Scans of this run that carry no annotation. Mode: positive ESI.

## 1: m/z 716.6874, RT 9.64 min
716.686	100
59.062	13
698.659	6
369.359	4
59.072	3
681.622	3
640.636	3
189.164	2
698.698	2
360.347	1
123.122	1
640.606	1
133.082	1
259.245	1

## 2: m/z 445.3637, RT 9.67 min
445.364	100
341.017	34
399.355	19
289.286	19
417.366	16
139.078	15
427.352	13
429.083	11
137.058	9
193.091	9
165.090	8
428.361	7
426.946	7
403.353	7
207.029	7
387.095	7
324.982	6
195.030	6

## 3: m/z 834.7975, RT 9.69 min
523.470	100
817.680	13
549.485	9
184.073	8
521.457	7
575.500	5
603.524	4
589.475	4
59.063	4
561.444	3
551.498	3
547.469	3
775.523	3
577.516	2
259.210	2

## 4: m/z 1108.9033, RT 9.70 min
1108.903	100
705.522	63
369.351	40
397.388	4
1073.870	3
423.278	3
265.252	3
243.211	2
1091.890	2
405.259	2
387.259	2
821.650	2
161.130	1
1025.545	1

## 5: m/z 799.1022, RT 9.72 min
411.045	100
217.017	51
605.075	28
799.096	16
587.062	6
393.034	4

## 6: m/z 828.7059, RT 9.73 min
828.702	100
810.764	47
599.503	8
264.267	7
811.674	7
530.529	7
571.471	7
573.483	6
535.470	5
557.459	5
531.440	4
533.449	4
547.473	3
184.075	3
793.667	3
543.439	2
569.450	2
585.475	2

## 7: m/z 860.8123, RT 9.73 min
549.487	100
843.701	19
575.503	6
577.515	4
573.486	4
547.472	4
587.465	2
59.063	2

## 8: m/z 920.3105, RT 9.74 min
920.313	100
369.125	19
295.100	13
221.084	11
860.524	9
443.138	6
281.048	6
355.070	4
603.542	3
903.281	3
780.592	2
207.033	2
902.759	2
825.399	2
601.527	2
147.064	2
122.083	1
59.062	1

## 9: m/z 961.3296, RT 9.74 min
961.327	100
649.510	37
650.521	32
59.064	17
943.709	10
651.531	8
625.509	6
944.750	5
944.776	5
944.718	2
601.523	2

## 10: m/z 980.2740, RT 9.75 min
980.266	100
429.088	17
503.107	13
355.070	8
281.047	8
341.019	7
786.599	6
415.026	3
221.087	3
822.633	2
207.028	2
369.119	1
207.040	1
147.059	1
299.060	1
295.097	1
266.981	1
281.071	1

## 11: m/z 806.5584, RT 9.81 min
806.564	100
184.073	11
589.504	6
509.453	6
747.486	5
508.446	5
507.436	4
743.444	4
523.520	4
561.481	4
541.545	3
788.780	3
521.445	3
588.500	3
623.484	3
623.509	3
522.517	3
789.691	3

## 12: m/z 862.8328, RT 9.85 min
575.500	100
603.531	51
549.482	10
577.519	9
547.473	8
845.731	6
563.462	5
195.035	5
59.063	4
578.513	4
827.797	4
804.758	3
844.780	3
552.507	3
88.079	3
551.502	2
579.541	2

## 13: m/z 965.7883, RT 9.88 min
965.788	100
771.642	59
429.373	42
445.364	11
907.734	5
217.020	5
948.758	4
874.703	4
798.693	3
835.700	2
797.666	2
430.371	2
59.062	2
930.815	1
899.706	1

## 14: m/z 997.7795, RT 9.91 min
429.370	100
195.036	94
997.788	57
196.039	19
445.362	11
824.658	10
184.071	7
915.651	7
116.969	7
797.651	6
823.680	5
197.038	4
221.081	4
912.706	4
430.378	4
222.089	4
503.423	4
282.062	3

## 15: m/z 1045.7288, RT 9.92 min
1045.734	100
195.036	83
900.703	7
823.676	6
116.970	3
983.554	3
900.664	2
152.987	2
899.729	2

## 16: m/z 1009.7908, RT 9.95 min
1009.787	100
924.709	11
949.687	5
59.064	5
823.650	2
815.620	2
949.658	2
847.681	2
823.682	2
815.683	1
924.760	1
824.682	1
1006.572	1
951.731	1
949.745	1
237.084	1
184.075	1
992.765	1

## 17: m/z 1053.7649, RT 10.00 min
253.089	100
1053.760	27
195.037	25
849.681	15
859.741	12
850.686	7
59.062	6
886.697	5
849.715	5
1009.720	5
355.075	4
1036.678	3
823.649	3
993.622	3
281.045	2
252.289	2
184.073	2

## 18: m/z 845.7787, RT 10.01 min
548.472	100
600.504	86
547.469	73
828.711	68
574.489	66
599.501	43
550.490	42
546.458	39
573.486	35
549.485	24
545.455	22
572.474	22
602.519	20
810.701	12
576.505	11
571.471	10
601.518	8
843.016	5

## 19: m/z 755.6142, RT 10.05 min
59.064	100
509.450	60
495.428	59
510.460	58
482.428	37
524.470	35
496.444	31
496.432	25
481.414	24
468.413	12
738.604	8

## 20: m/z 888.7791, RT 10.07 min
577.516	100
871.733	20
575.499	6
615.495	4
601.518	3
589.482	3
603.529	2

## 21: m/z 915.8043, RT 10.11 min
604.535	100
603.529	54
898.749	29
601.514	12
599.497	11
597.481	9
606.551	7
602.522	6
616.490	5
605.551	4
897.831	4
339.291	3
573.483	3
600.498	2
628.543	2
615.504	2
880.732	2

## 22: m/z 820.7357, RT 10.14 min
521.452	100
575.498	72
603.529	72
549.483	67
547.467	63
820.731	54
523.468	48
577.515	27
803.708	13
265.252	6
818.094	5
519.784	3
211.206	2
339.288	2
237.221	2

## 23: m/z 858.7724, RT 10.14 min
561.485	100
599.501	65
841.724	36
601.516	31
559.470	30
563.501	25
587.501	21
573.485	21
585.483	11
575.500	9
823.710	5
263.237	4
577.515	3
337.274	3
603.531	3
339.288	3
261.221	3
571.469	3

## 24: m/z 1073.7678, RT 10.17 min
1073.765	100
195.036	98
116.968	6

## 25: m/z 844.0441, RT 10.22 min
544.537	100
549.485	54
826.798	52
523.474	51
786.602	40
599.489	39
545.448	33
577.524	33
547.477	31
546.566	29
184.071	25
547.455	25
250.256	22
599.518	21
826.710	20
826.818	19
826.773	17
546.542	17

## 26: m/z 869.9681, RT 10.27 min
811.594	100
573.479	65
599.503	57
598.596	57
509.451	53
570.562	50
852.719	39
602.529	37
575.485	28
571.464	26
549.504	25
587.601	16
866.917	15
311.259	12
550.487	12
549.454	12
549.483	12
535.497	12

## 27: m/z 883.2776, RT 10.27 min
883.272	100
578.818	30
579.821	23
611.870	17
580.826	15
610.866	14
613.889	6
612.876	6
600.509	5
612.897	5
865.752	5
579.863	3
577.807	2
864.776	2
581.839	2
538.504	2
526.448	2
864.716	2

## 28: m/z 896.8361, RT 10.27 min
575.500	100
577.516	72
623.499	56
879.738	50
599.500	32
597.484	31
551.501	29
549.484	24
625.513	14
313.273	13
601.516	11
287.237	8
573.487	8
339.288	7
285.221	6
269.226	6
203.179	5
337.273	5

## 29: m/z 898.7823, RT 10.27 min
601.513	100
599.498	93
881.751	86
898.776	77
603.528	40
863.743	13
263.237	9
339.289	7
895.891	6
575.500	6
337.273	6
627.531	5
261.222	5
265.253	5
625.514	4
245.227	3
525.464	3
617.509	3

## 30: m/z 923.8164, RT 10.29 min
906.756	100
602.519	97
578.520	76
624.504	71
576.503	66
604.535	61
601.516	55
626.519	54
577.516	49
650.520	49
575.500	42
623.499	34
603.531	34
625.516	27
649.514	22
339.289	14
600.504	14
313.261	9

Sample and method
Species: Homo sapiens
Study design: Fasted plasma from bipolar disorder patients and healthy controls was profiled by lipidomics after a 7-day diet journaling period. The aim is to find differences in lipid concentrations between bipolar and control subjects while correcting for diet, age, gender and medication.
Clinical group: bipolar disorder (type I)
Method: positive mode QTOF
Material: fasted plasma
Project: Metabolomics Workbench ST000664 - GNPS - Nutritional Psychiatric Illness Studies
